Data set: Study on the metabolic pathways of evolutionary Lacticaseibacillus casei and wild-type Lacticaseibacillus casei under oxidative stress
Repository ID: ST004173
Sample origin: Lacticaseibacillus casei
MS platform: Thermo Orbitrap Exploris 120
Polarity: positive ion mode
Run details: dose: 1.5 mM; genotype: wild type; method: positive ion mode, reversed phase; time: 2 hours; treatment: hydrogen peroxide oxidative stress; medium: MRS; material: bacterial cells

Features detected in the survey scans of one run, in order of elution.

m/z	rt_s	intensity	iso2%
319.1608	64	2.0e6	-
180.1238	64	2.0e6	-
439.1821	64	1.9e6	-
242.1133	64	1.9e6	-
400.1713	64	1.9e6	-
340.1978	64	1.9e6	-
450.1621	64	1.9e6	-
123.0440	65	1.2e7	-
119.0491	65	5.5e6	-
315.6550	65	6.9e6	-
689.2736	65	5.9e6	12
268.1039	65	4.1e6	-
231.0976	65	3.9e6	-
417.2457	65	2.0e6	-
183.0767	65	1.9e6	-
440.1663	65	7.6e6	-
201.6265	65	4.8e6	-
141.9586	65	4.7e6	-
194.1389	65	4.3e6	-
361.1718	65	4.2e6	-
391.5266	65	2.8e6	-
252.0726	65	2.7e6	-
322.1873	65	2.5e6	-
230.1022	65	2.2e6	-
102.1026	65	2.2e6	-
131.1178	65	1.9e6	-
372.1877	66	1.2e7	-
306.1660	66	9.3e6	-
232.1290	66	7.9e6	-
300.1441	66	5.3e6	-
345.2244	66	4.9e6	-
176.0918	66	4.3e6	-
188.1155	66	4.0e6	-
111.0202	66	3.6e6	-
161.5973	66	3.5e6	-
286.1509	66	3.4e6	-
489.2307	66	3.0e6	-
290.1348	66	2.6e6	-
429.2091	66	2.3e6	-
331.2340	66	2.2e6	-
270.1924	66	2.1e6	-
314.1713	66	2.1e6	-
258.1445	66	2.1e6	-
216.6262	66	1.9e6	-
100.0757	66	1.4e7	-
259.0923	66	1.2e7	-
318.1659	66	8.5e6	-
279.1372	66	4.1e6	-
327.1661	66	4.0e6	-
288.2029	66	3.6e6	-
542.2569	66	3.5e6	-
159.1127	66	3.0e6	-
422.2141	66	2.5e6	-
187.6234	66	2.4e6	-
378.0809	66	2.0e6	-
242.1861	66	1.8e6	-
428.2615	66	6.9e6	-
110.0200	66	6.6e6	-
299.1713	66	6.5e6	-
334.6772	66	5.5e6	-
289.1506	66	4.9e6	-
348.1766	66	4.5e6	-
320.1818	66	3.5e6	-
180.1361	66	2.8e6	-
329.1817	66	2.5e6	-
646.2676	66	2.4e6	-
577.2462	66	1.1e7	7
402.1983	66	8.7e6	-
364.0653	66	8.0e6	-
290.1709	66	7.5e6	-
107.5993	66	6.5e6	-
209.1280	66	6.4e6	-
202.6231	66	5.6e6	-
270.1559	66	4.3e6	-
171.0763	66	4.2e6	-
329.1932	66	3.5e6	-
388.2071	66	3.5e6	-
181.1259	66	3.3e6	-
130.6020	66	2.7e6	-
376.1713	66	2.3e6	-
381.1870	66	2.3e6	-
243.0974	67	1.4e7	-
276.1551	67	9.5e6	-
357.1766	67	6.9e6	-
388.1828	67	3.8e6	-
390.1869	67	2.5e6	-
225.0869	67	2.2e6	-
345.2128	67	2.1e6	-
631.2686	67	2.0e6	-
129.1022	67	6.0e6	-
422.2497	67	5.7e6	-
311.1237	67	5.7e6	-
137.0457	67	1.3e7	-
143.0813	67	2.6e6	-
374.1921	67	2.3e6	-
152.0566	68	1.2e7	-
414.1981	68	8.0e6	-
494.2354	68	2.0e6	-
599.2785	68	1.8e6	-
121.0648	68	1.4e7	-
434.7172	68	4.2e6	-
209.6365	68	3.1e6	-
355.1976	68	2.9e6	-
87.0935	68	2.6e6	-
272.1604	68	7.1e6	-
641.3366	68	6.5e6	-
443.1884	68	5.3e6	-
552.1798	68	5.1e6	-
537.1688	68	1.4e7	-
138.0913	68	1.3e7	-
400.1826	68	7.8e6	-
406.2065	68	7.3e6	-
406.1720	68	5.9e6	-
495.2659	68	2.6e6	-
337.1605	69	3.3e6	-
450.7120	69	2.6e6	-
561.2519	69	2.1e6	-
389.2023	69	1.9e6	-
248.1369	69	4.6e6	-
213.9798	69	2.5e6	-
215.1027	69	2.2e6	-
157.0971	69	4.9e6	-
359.1710	69	3.6e6	-
174.1181	69	1.9e6	-
347.1927	70	8.9e6	-
320.1818	70	3.7e6	-
544.2366	70	2.1e6	-
100.0757	70	1.4e7	-
201.0870	70	1.1e7	-
317.1821	70	5.0e6	-
288.2030	70	4.4e6	-
132.0657	70	4.0e6	-
607.7735	70	4.0e6	-
392.2034	70	3.0e6	-
98.9842	70	2.8e6	-
201.6265	70	2.3e6	-
562.2346	70	2.0e6	-
98.5120	70	8.7e6	-
159.1128	70	7.0e6	-
290.1711	70	5.0e6	-
219.1108	70	4.2e6	-
90.5070	70	3.8e6	-
286.1509	70	3.6e6	-
111.0202	70	3.5e6	-
361.1718	70	3.4e6	-
317.2183	70	3.3e6	-
364.1616	70	2.8e6	-
228.1161	70	2.8e6	-
237.1345	70	2.7e6	-
183.6104	70	2.1e6	-
687.2944	70	2.0e6	-
113.9637	70	1.9e6	-
239.1026	70	1.2e7	-
260.1604	70	9.9e6	-
264.6606	70	7.5e6	-
99.5122	70	2.6e6	-
188.1155	70	2.2e6	-
88.5091	70	1.9e6	-
303.1663	71	1.3e7	-
230.1135	71	8.2e6	-
332.1816	71	4.6e6	-
456.2075	71	2.5e6	-
258.1334	71	2.1e6	-
343.1977	71	4.1e6	-
374.6897	71	2.8e6	-
264.1442	71	1.8e6	-
448.2104	72	3.4e6	-
87.0935	72	3.1e6	-
528.3139	72	3.0e6	-
447.2029	72	2.3e6	-
190.1074	72	3.2e6	-
578.2967	72	2.4e6	-
232.0265	72	1.9e6	-
292.1655	73	4.5e6	-
348.1766	73	2.8e6	-
389.2030	73	3.6e6	-
301.1297	73	3.5e6	-
204.0866	73	2.0e6	-
100.0757	74	1.2e7	-
199.1077	74	5.5e6	-
487.2510	74	3.9e6	-
228.1706	74	9.9e6	-
306.1660	74	3.6e6	-
361.1718	75	8.4e6	-
174.1181	75	1.9e6	-
232.1291	75	5.8e6	-
333.1768	75	2.9e6	-
233.1131	75	4.9e6	-
205.1182	75	3.9e6	-
127.0502	75	2.8e6	-
342.1765	75	2.6e6	-
98.9842	75	2.5e6	-
320.1454	75	2.4e6	-
387.6909	75	1.9e6	-
100.0757	75	1.4e7	-
313.1745	75	1.1e7	-
250.1529	75	2.8e6	-
317.2185	75	2.1e6	-
219.1339	75	2.1e6	-
230.1135	76	1.2e7	3
110.0200	77	9.3e6	-
90.5070	77	3.3e6	-
90.0084	77	2.4e6	-
290.1711	77	6.1e6	-
86.0601	77	5.2e6	-
88.0757	77	4.5e6	-
111.0202	77	3.9e6	-
146.0812	77	3.6e6	-
347.1926	77	2.8e6	-
573.2515	77	4.0e6	-
348.1766	77	2.4e6	-
222.6444	77	2.1e6	-
383.2039	78	4.4e6	-
173.1284	78	2.7e6	-
262.1397	78	2.6e6	-
345.2497	78	3.2e6	-
187.1078	78	2.4e6	-
542.2571	78	2.4e6	-
272.0091	78	1.9e6	-
474.2174	78	3.9e6	-
296.0329	79	9.6e6	-
246.2064	79	5.3e6	-
264.1442	79	3.1e6	11
487.2151	79	2.6e6	-
371.1564	79	2.5e6	-
320.1820	79	2.5e6	-
300.0040	79	2.4e6	-
255.0063	79	2.4e6	-
423.1957	79	2.2e6	-
274.1762	79	9.1e6	-
246.1449	79	6.1e6	-
485.2357	79	4.0e6	-
260.1605	79	3.1e6	-
332.1818	79	8.1e6	21
182.9852	79	7.7e6	-
473.7151	79	7.1e6	-
568.2728	79	3.5e6	-
331.1978	79	2.8e6	-
341.1821	79	1.9e6	-
72.0809	80	2.3e6	-
303.1665	80	1.2e7	-
190.1074	80	1.0e7	-
276.1554	80	6.7e6	-
318.1662	80	4.4e6	-
558.2521	80	3.5e6	-
430.1963	81	3.0e6	-
282.1912	81	2.6e6	-
284.6400	81	2.3e6	-
175.0866	81	1.9e6	-
110.0200	81	9.4e6	-
151.0965	81	8.9e6	-
173.0784	81	3.3e6	-
168.1231	81	2.2e6	-
98.5120	82	1.3e7	-
196.1543	82	2.1e6	-
371.2404	82	2.3e6	-
428.2117	82	3.5e6	-
199.1078	82	2.0e6	-
195.1233	83	3.0e6	-
214.1187	83	2.1e6	-
306.1661	84	5.3e6	-
111.0202	84	4.0e6	-
317.2185	84	2.1e6	-
110.0201	84	9.7e6	-
427.7095	84	8.3e6	-
357.2134	84	4.5e6	-
280.1295	84	1.8e6	-
154.9903	84	1.8e6	-
320.1718	84	4.2e6	-
385.1957	85	1.2e7	-
530.2577	86	1.8e6	-
203.1391	86	5.1e6	-
436.6904	86	2.2e6	-
187.1442	86	2.4e6	-
297.1017	86	1.1e7	-
304.1505	86	6.0e6	-
228.1707	86	2.0e6	-
600.2627	87	2.6e6	-
144.0656	87	2.0e6	-
440.2255	87	5.4e6	-
365.1923	87	2.5e6	-
423.1973	87	2.3e6	-
269.1133	88	3.0e6	-
630.2733	88	2.7e6	-
213.0870	89	9.4e6	-
543.2412	89	7.4e6	6
587.2611	89	5.7e6	-
233.1132	89	2.2e6	-
272.1241	90	4.4e6	-
588.2636	90	4.0e6	-
195.0764	90	2.8e6	-
290.1348	90	9.5e6	-
473.2357	90	8.0e6	4
86.0601	90	4.6e6	-
351.1764	91	2.1e6	-
313.6483	91	3.4e6	-
90.5070	91	3.9e6	-
245.0955	92	4.9e6	5
279.1655	92	3.6e6	-
276.1555	92	2.8e6	-
296.1242	92	2.7e6	-
412.7168	92	2.0e6	-
110.0200	92	1.0e7	-
246.2064	92	4.2e6	-
90.0084	92	2.7e6	-
263.1734	92	2.1e6	-
337.1607	92	2.1e6	-
335.6433	93	3.3e6	-
99.5122	93	3.0e6	-
88.5091	93	2.8e6	-
359.1927	93	1.9e6	-
278.6637	93	1.4e7	-
98.5120	93	1.4e7	-
375.1876	93	3.2e6	-
393.2114	94	2.0e6	-
158.9614	95	1.0e7	-
345.2134	95	4.5e6	-
346.1974	95	4.2e6	-
199.9879	95	1.9e6	-
253.1183	96	5.5e6	-
219.6153	96	1.8e6	-
256.1768	97	7.6e6	-
443.2251	97	3.2e6	-
144.0478	98	2.2e6	-
317.1821	98	4.3e6	-
334.1611	98	3.4e6	-
400.2192	99	3.0e6	-
430.2298	99	2.4e6	-
226.1186	99	2.2e6	-
304.1504	100	4.2e6	-
631.2761	100	2.1e6	11
98.5120	101	1.4e7	-
401.6882	101	3.2e6	-
531.2412	102	1.0e7	-
182.0812	102	8.1e6	-
283.1289	102	4.7e6	-
294.1449	102	4.1e6	-
318.1661	102	1.9e6	-
260.1605	103	2.2e6	-
385.2197	104	2.0e6	-
212.0004	104	2.3e6	-
99.0441	105	3.9e6	-
276.1554	106	3.5e6	-
485.2356	106	4.4e6	4
254.6475	106	2.8e6	-
351.1761	106	2.1e6	-
343.1976	106	3.4e6	-
297.1083	106	2.1e6	-
247.1288	107	7.0e6	-
298.1146	108	2.0e6	-
157.0972	109	4.5e6	-
267.1340	109	2.6e6	-
480.2252	109	6.1e6	-
318.2024	109	2.0e6	-
181.1260	109	1.8e6	-
98.5120	109	1.4e7	-
610.2836	109	2.1e6	-
347.1926	110	8.6e6	3
199.1077	112	4.5e6	-
276.1555	112	4.3e6	-
416.1959	112	2.9e6	-
297.1083	113	1.9e6	-
345.2246	113	2.2e6	-
281.1133	114	3.4e6	-
329.1820	114	6.6e6	-
184.1123	114	5.1e6	-
290.1711	114	5.1e6	-
86.0965	114	3.7e6	-
77.9988	114	2.2e6	-
113.9637	115	3.2e6	-
209.1264	115	2.3e6	-
260.1605	116	7.7e6	-
253.1295	116	5.0e6	-
141.9586	116	6.7e6	-
186.9563	116	5.7e6	-
499.2515	116	2.6e6	-
282.1197	116	2.5e6	-
199.1134	116	2.1e6	-
366.2137	116	3.9e6	-
348.1766	117	3.1e6	-
304.1505	117	1.8e6	-
568.2729	118	2.0e6	-
209.0922	119	2.2e6	-
318.1662	119	4.1e6	-
359.2291	119	3.5e6	-
288.1919	120	8.9e6	-
110.0200	120	9.8e6	-
246.1449	120	6.3e6	-
120.0808	120	4.0e6	-
376.1018	120	3.6e6	-
279.1340	121	1.4e7	-
318.2025	121	3.6e6	-
334.1611	121	2.9e6	-
320.1818	121	7.6e6	-
332.1817	121	6.7e6	-
121.0841	121	3.4e6	-
362.1924	121	2.9e6	-
322.1742	121	2.8e6	-
390.1873	122	5.2e6	8
310.1287	123	8.8e6	-
